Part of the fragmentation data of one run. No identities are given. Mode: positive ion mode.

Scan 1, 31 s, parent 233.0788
83.0832 35
86.0989 72
88.1149 40
105.0346 151
136.0587 37
136.9339 32
145.0321 53
148.0603 39
154.9369 44
164.1028 58
174.0141 76
176.9740 44
179.0013 104
186.9875 40
192.9816 67
209.0593 55
214.0502 33
214.9998 62
215.0275 67
215.0948 63
216.1287 39
228.9940 46
233.0770 999

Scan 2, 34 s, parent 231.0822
81.0712 67
84.0798 49
100.9673 52
105.0317 104
122.0216 45
127.0436 82
131.0195 69
149.0115 59
151.0803 40
151.1471 94
152.0685 40
155.0427 72
160.0633 77
161.1317 77
167.0514 40
167.1035 42
169.0487 69
179.0040 52
193.0531 64
195.0110 54
197.0141 59
201.9725 52
204.9821 57
209.0661 146
214.1399 52
215.0043 87
229.1335 52
231.0835 999

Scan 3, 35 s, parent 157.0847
83.0478 94
84.0444 75
95.0508 241
97.0262 78
97.0642 62
106.9885 202
112.0758 189
119.0188 78
125.0006 101
131.0128 104
134.0369 101
140.0687 91
141.0408 85
157.0833 999

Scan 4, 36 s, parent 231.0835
77.0386 58
105.0149 78
105.0346 166
114.0578 105
118.9420 61
126.0436 119
129.0495 105
131.0892 88
132.0784 78
146.0277 58
164.9898 82
173.0473 88
179.0030 187
183.1019 85
185.0867 88
187.1298 112
188.0828 99
191.0642 61
194.0799 85
195.0122 88
200.0184 143
201.0455 78
215.0964 112
216.0997 85
218.0835 116
229.0323 102
229.1113 75
231.0814 999

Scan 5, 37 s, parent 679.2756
243.1115 36
267.0595 31
337.1053 636
338.1064 166
365.1371 999
366.0981 34
366.1405 259
367.1347 41
461.6977 41
514.3134 31
515.0584 38
535.6048 31

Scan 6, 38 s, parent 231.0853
84.9603 51
101.0751 51
105.0337 54
110.9761 69
115.0209 59
152.9510 66
153.9503 47
173.0636 81
174.0851 56
179.0293 56
186.0051 56
186.0745 100
197.0143 56
200.9812 56
201.0484 64
207.0108 39
209.0678 78
215.0961 120
218.0710 203
225.0576 49
231.0854 999

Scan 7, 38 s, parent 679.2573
337.1059 480
338.1064 118
352.0280 34
365.1365 999
366.1394 203
552.5709 31

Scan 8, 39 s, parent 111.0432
82.0131 180
87.0043 276
96.0076 150
97.0134 71
105.0164 84
106.0124 46
111.0447 999

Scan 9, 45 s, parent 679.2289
337.1066 514
338.1002 74
365.0793 52
365.1356 999
366.1402 120
367.1456 53
378.0427 33

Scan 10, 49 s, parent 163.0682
87.0450 83
101.9858 45
105.0133 43
105.0337 999
107.0825 93
123.0398 61
133.9900 40
139.0307 103
143.0338 73
149.0480 106

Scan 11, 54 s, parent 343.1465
99.9911 34
105.0345 393
163.0752 999
164.0799 118
167.0010 31
183.0981 130
184.0998 32
191.0218 32
243.0600 41
245.0375 38
245.0732 38
262.0757 43
265.1047 35
291.0153 43
341.1281 41

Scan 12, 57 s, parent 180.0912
98.9859 155
107.0849 67
118.0479 120
126.1000 51
127.0075 179
127.0518 91
129.0325 72
142.0735 117
143.1048 133
144.0611 67
155.9750 80
156.0520 93
171.0562 107
171.0864 682
173.0418 56
175.9612 67
180.0901 999

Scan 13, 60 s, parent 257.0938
85.0671 75
89.0631 194
105.0338 230
123.0096 100
131.0484 83
133.0879 111
143.1053 86
144.9958 89
160.9371 97
163.0261 97
171.0865 86
176.0523 80
179.0090 86
180.0873 174
193.0879 136
199.0384 77
199.0749 91
205.0384 133
212.0356 77
215.0283 97
215.0913 86
217.0661 127
223.0542 91
239.1507 999
240.1524 75
248.0913 221
251.8022 100
257.0945 335

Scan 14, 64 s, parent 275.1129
115.0048 74
137.0533 54
141.0153 45
148.0375 65
167.0718 51
179.0701 45
181.0475 54
190.0698 68
191.0691 88
215.0157 139
217.0939 125
232.9616 77
236.0901 60
237.7635 57
238.8977 45
239.1211 82
243.0577 57
247.0820 71
252.0776 54
256.8953 77
259.1155 88
270.9286 65
275.1112 999

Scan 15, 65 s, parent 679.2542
337.1074 775
338.0687 32
338.1102 123
365.1351 999
366.1433 260
367.1426 116
402.7382 32
446.8889 32
528.1783 34
617.9974 33
657.9634 37

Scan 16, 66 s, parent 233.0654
105.0341 999
121.0647 390
134.9881 375
159.0859 343
165.0965 250
170.0575 453
188.9288 468
191.0742 359
192.9627 390
193.9287 468
197.0080 546
208.9415 562
209.0595 671
209.9621 359
210.8342 453
210.9382 515
212.0282 375
212.2614 515
215.0285 843
217.1189 453
218.0683 531

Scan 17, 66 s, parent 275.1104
105.0450 44
174.8809 57
179.0871 52
185.0517 52
195.9682 52
217.1033 61
217.9693 46
218.1094 50
223.1085 65
228.9736 67
230.1226 50
231.0505 46
233.0641 46
239.0021 91
240.2529 67
252.9221 91
257.0753 54
259.1268 52
260.0527 54
267.1473 35
268.0197 41
272.8656 46
275.1080 999

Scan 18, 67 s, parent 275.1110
103.0548 76
105.0347 73
136.0742 85
172.9487 68
179.0016 53
197.0239 53
204.0696 150
214.1284 56
217.0453 56
217.1049 91
225.0429 62
232.0568 73
233.0683 62
259.1018 109
267.0531 76
270.9661 97
273.0512 71
275.1103 999

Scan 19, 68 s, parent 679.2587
163.0695 39
337.1046 574
338.1098 104
365.1343 999
366.0898 38
366.1395 344
367.1405 46
399.1245 37
440.9716 31
442.1496 34
444.4780 35
445.0601 32
479.1590 33
502.0908 33

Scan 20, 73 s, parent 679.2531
337.1043 513
338.1078 132
365.1356 999
366.1381 200
367.1431 56

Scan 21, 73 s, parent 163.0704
84.9620 161
105.0132 181
105.0349 999
106.0491 194
144.0373 148
147.0856 335
148.1124 168

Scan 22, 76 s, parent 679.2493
337.1043 418
338.1094 75
365.1364 999
366.1373 187
367.1468 34

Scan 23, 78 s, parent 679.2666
164.0826 38
316.2586 35
337.1039 658
338.1115 113
339.1107 35
340.1204 36
365.1359 999
366.1432 299
543.2983 49
609.9029 31

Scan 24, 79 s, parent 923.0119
229.9245 44
245.9382 80
247.9325 142
249.9286 78
265.9449 63
319.9338 72
321.9287 200
341.9367 92
342.9228 65
413.9338 42
427.4894 43
431.9541 60
433.9352 109
451.9433 71
453.9419 46
543.9539 48
545.9606 80
565.9594 159
649.9896 43
651.8569 43
657.9689 48
676.0059 89
677.9835 416
678.9742 56
789.9911 612
790.9966 143
808.0087 71
923.0163 999

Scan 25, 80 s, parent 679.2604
337.1065 594
338.1088 122
365.0910 45
365.1346 999
366.0909 35
366.1373 340
367.1408 92
455.1023 36

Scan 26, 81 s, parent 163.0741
99.0420 117
105.0321 426
116.9619 63
117.0553 74
121.1039 52
139.0523 76
163.0760 999

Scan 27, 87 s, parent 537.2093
79.0560 56
93.9435 82
99.0810 52
116.0427 70
151.0395 56
165.0898 48
217.0271 44
223.0966 78
225.0710 58
225.1060 109
227.0583 48
250.0536 48
303.0900 115
317.0825 62
337.1037 999
338.0461 46
338.1130 183
339.1048 56
348.0598 60
358.1527 46
366.1446 64
389.0892 46
389.9526 78
417.0515 70
421.0935 46
450.0517 46
468.9696 50
504.7789 56

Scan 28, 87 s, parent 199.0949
110.9758 87
113.0060 110
114.9726 74
122.9224 60
141.0893 77
153.9395 57
154.1283 87
164.0311 77
167.0305 57
176.9789 60
179.0017 84
181.0924 247
183.1362 63
199.0937 999

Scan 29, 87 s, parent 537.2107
137.0962 43
139.0414 33
199.0051 46
223.0902 54
225.1082 175
226.1173 33
231.1074 31
245.9374 31
246.1007 42
269.0063 35
269.0692 35
286.9718 37
291.0903 33
305.1053 33
337.0384 33
337.1048 999
338.0254 35
338.1077 214
339.1068 70
360.8178 46
365.1374 37
399.1427 32
411.1312 50
413.0966 67
420.7191 39
445.1236 48
505.9871 39
511.5192 37

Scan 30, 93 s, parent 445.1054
128.0730 94
132.1013 102
147.0369 57
149.0680 71
169.0132 51
176.0405 45
181.0472 65
233.0767 91
253.0138 65
261.1072 125
291.0866 54
296.0511 45
319.1567 51
321.0715 145
343.0818 94
352.1586 77
365.0538 65
379.0926 65
379.3637 71
397.8313 91
399.1201 48
409.0958 48
443.0865 51
445.1091 999

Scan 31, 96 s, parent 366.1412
79.0232 79
105.0319 94
151.1026 51
186.9015 79
197.0114 70
209.0783 67
222.8873 91
224.0980 97
243.0827 51
243.1029 76
275.0758 73
276.9683 70
277.0824 64
281.8252 70
285.0818 82
285.8956 100
291.0915 61
301.0640 70
313.9485 100
319.0933 85
331.0389 94
334.0778 88
337.2087 100
366.1386 999

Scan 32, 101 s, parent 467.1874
123.0446 79
178.9990 40
199.0670 77
233.9816 70
249.0538 42
251.0364 86
257.1420 49
267.0517 58
279.1699 49
297.1104 44
309.1537 56
318.9744 75
323.1496 77
348.9264 44
356.9506 58
363.8874 49
370.1712 42
373.1830 49
384.7231 42
390.7642 58
398.9991 61
420.4960 42
421.4950 84
423.0287 54
437.0615 61
445.0803 65
449.1609 49
467.1935 999

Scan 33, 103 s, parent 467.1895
151.9770 56
167.0648 67
182.9771 75
215.0182 56
233.0864 99
248.0076 62
252.9170 75
255.0654 62
261.1060 102
267.1393 72
271.9181 62
337.1091 89
339.0396 75
355.9842 86
365.1348 102
376.1139 83
376.8280 72
384.8741 54
384.9453 64
419.0760 59
422.1681 59
427.1098 54
432.1064 62
445.0412 83
448.2321 94
449.1891 56
463.0397 54
467.1956 999

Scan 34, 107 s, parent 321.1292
81.0688 87
105.0302 74
115.0415 68
134.0611 68
148.0576 87
151.0443 71
167.0826 57
171.0994 49
187.0582 49
191.9369 68
197.1142 49
205.0101 49
215.0241 57
221.0740 60
235.0274 57
248.1341 60
261.1255 131
262.0154 87
271.0076 49
284.1265 65
285.8601 63
285.8940 112
287.1573 55
289.0665 76
292.9078 63
303.1469 153
304.1409 142
319.1367 999

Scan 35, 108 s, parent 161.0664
97.0645 46
97.9690 50
105.0360 64
112.0293 57
113.0339 73
113.9661 66
117.0376 59
121.0627 43
126.0465 91
127.0303 59
129.0141 55
136.0377 112
139.0516 66
139.0890 68
141.9538 48
142.0932 59
143.0715 214
145.0144 41
148.0548 57
161.0648 999

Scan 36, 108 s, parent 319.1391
107.0377 29
136.0767 32
149.0580 33
150.0638 94
151.0642 35
160.9942 47
161.0610 90
167.1073 51
176.0619 28
182.0809 25
185.0730 41
202.8138 25
213.0744 32
218.0819 49
221.0907 28
229.0037 40
235.0713 35
236.0598 29
243.0170 37
245.9624 31
261.1324 119
273.0854 35
297.0197 39
297.0771 31
303.1413 90
304.2013 52
305.0760 43
319.1377 999

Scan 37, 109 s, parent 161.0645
80.0569 60
105.0317 107
111.0426 50
115.0035 92
116.9679 40
124.9619 67
125.0350 77
125.0591 115
126.0458 215
139.0520 95
141.9568 60
143.0729 162
148.0564 77
149.0584 65
157.0222 42
161.0653 999

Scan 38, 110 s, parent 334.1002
105.0297 40
149.0591 999
150.0631 166
167.0739 71
197.0099 49
253.0943 32
261.0316 67
275.1246 34
303.1296 44
316.1388 33

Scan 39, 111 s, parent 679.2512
273.9308 33
337.1043 511
338.1061 88
365.0664 38
365.1335 999
366.1358 193
367.1412 58

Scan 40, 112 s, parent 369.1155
85.0980 61
114.0824 69
145.0200 58
179.0022 64
190.9653 114
199.0977 58
201.0218 83
220.0298 61
223.9975 78
237.0551 67
238.0837 69
240.1207 58
244.9730 67
251.0802 72
253.0992 75
277.0995 178
283.0457 64
289.0255 58
291.3156 78
299.1716 78
301.7306 128
326.0673 69
336.0372 100
344.2160 58
364.9199 58
367.1479 205
367.2168 69
369.1136 999

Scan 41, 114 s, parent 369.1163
86.0601 86
156.0687 57
161.1801 66
162.9704 94
168.0746 115
170.1454 57
183.1089 89
185.0618 60
223.0926 189
237.0281 109
241.0666 72
252.0335 66
254.1061 89
267.0753 100
281.0209 60
282.0668 74
291.1102 83
297.0743 74
303.0456 63
307.1008 60
316.1967 97
328.0508 60
328.8789 89
334.0928 77
350.0419 60
359.1386 83
360.2085 92
369.1121 999

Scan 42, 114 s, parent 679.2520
337.1054 704
338.0644 33
338.1086 126
339.1178 45
365.1371 999
366.1075 34
366.1403 245
367.0521 30
367.1408 70

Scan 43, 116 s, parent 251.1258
84.0758 94
105.0349 124
108.0409 78
117.0591 151
125.0611 97
132.0794 69
135.0306 87
147.0467 66
157.0843 60
178.0557 87
179.0024 57
192.0711 78
206.1138 54
215.1281 87
223.1159 94
229.0228 97
233.1090 60
234.0885 85
238.0332 91
248.0512 54
249.0748 69
251.1272 999

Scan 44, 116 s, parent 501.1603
89.1091 78
138.0651 64
144.0060 104
144.1406 83
151.0384 107
158.9977 83
167.0004 88
185.0587 116
185.0795 85
188.0707 74
197.0169 71
203.0607 93
221.0690 180
231.0257 64
268.9972 100
273.0824 66
281.0999 85
284.1664 83
285.0659 85
285.9429 62
338.1017 62
365.0461 69
365.1364 114
404.4896 97
430.1354 74
451.0562 93
499.1555 152
501.1613 999

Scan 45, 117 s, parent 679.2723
151.0637 35
160.9988 37
237.0829 49
311.1565 32
333.1199 34
337.1047 999
338.1099 173
358.9289 30
365.1364 904
366.1382 342
367.1411 75
419.1282 41
493.0916 30
507.0587 31
549.8887 40
598.0965 35

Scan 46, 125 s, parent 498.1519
115.0380 78
133.0475 66
153.0528 155
154.0617 85
158.9971 48
185.0804 999
186.0860 49
209.0783 123
227.0923 164
237.0284 45
251.0960 55
251.1275 127
259.0702 52
268.0631 53
277.0558 49
282.1046 86
289.0439 52
299.1139 55
317.0846 45
317.1256 85
337.1048 89
347.1362 59
406.1106 76
411.1317 56
416.1187 50
444.0145 49
453.1314 112
498.1507 692

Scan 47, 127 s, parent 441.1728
114.0917 49
124.9923 49
131.0053 41
143.9864 41
149.0618 84
159.0724 43
163.0722 69
173.0810 52
178.0406 44
184.0982 47
209.0342 40
214.0201 70
217.0791 49
219.1811 49
233.0748 125
265.1284 41
285.0624 46
291.0379 44
301.1795 40
325.1099 40
337.1044 78
365.6508 58
377.8534 41
396.8953 49
399.0775 61
399.1097 52
438.6559 46
441.1754 999

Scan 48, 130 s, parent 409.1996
81.0683 33
105.0344 29
121.0650 28
147.0412 46
163.0760 76
170.9939 31
175.1227 26
199.1010 26
216.1266 29
223.1377 35
267.0427 25
285.1268 28
299.1265 49
307.0018 32
317.1296 45
329.1465 32
349.1624 25
357.3412 27
358.6783 30
371.0977 27
371.1906 26
376.9891 25
391.1964 268
392.1949 43
393.1641 26
399.0027 29
407.1834 36
409.2025 999

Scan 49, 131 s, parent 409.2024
143.0327 15
153.1040 19
162.0865 17
181.0798 18
183.0636 23
195.1688 16
197.1154 21
201.0705 16
201.1170 17
203.0665 16
207.1050 32
227.0867 24
231.0495 18
233.0766 23
236.0571 16
239.0811 16
251.1217 27
256.0833 17
287.0706 18
301.1674 17
304.0952 44
335.1100 18
383.1046 20
390.1934 15
391.1920 267
392.1930 36
407.1910 44
409.2035 999

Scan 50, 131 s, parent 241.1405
79.0573 78
84.0805 93
95.0859 90
97.0640 60
99.0436 57
126.0551 51
129.0723 81
137.0382 102
143.1009 114
145.1048 72
151.0977 105
153.0937 57
168.0101 66
177.0025 72
181.0927 63
186.0397 102
195.0995 57
197.0061 60
198.9668 57
207.1066 54
207.1448 60
210.0657 69
214.0340 81
219.0458 78
223.1364 123
224.0623 72
239.1306 75
241.1423 999

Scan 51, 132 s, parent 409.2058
94.0650 33
95.0453 28
137.0559 32
145.1033 26
147.0572 35
155.0729 25
161.0160 31
189.0891 40
196.0938 35
197.0294 27
201.0518 27
209.0796 40
225.1035 30
227.0865 29
241.0393 26
245.1098 34
313.1328 44
318.0800 29
319.1091 29
344.1264 26
346.0750 31
351.1840 27
372.0820 36
389.1537 34
391.1197 27
391.1924 379
407.1844 136
409.2036 999

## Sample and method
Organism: Homo sapiens
Instrument: maXis
Study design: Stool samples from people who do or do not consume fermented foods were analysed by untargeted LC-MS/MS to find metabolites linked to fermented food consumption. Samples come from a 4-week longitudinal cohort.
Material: feces
Project: Danone fermentation study
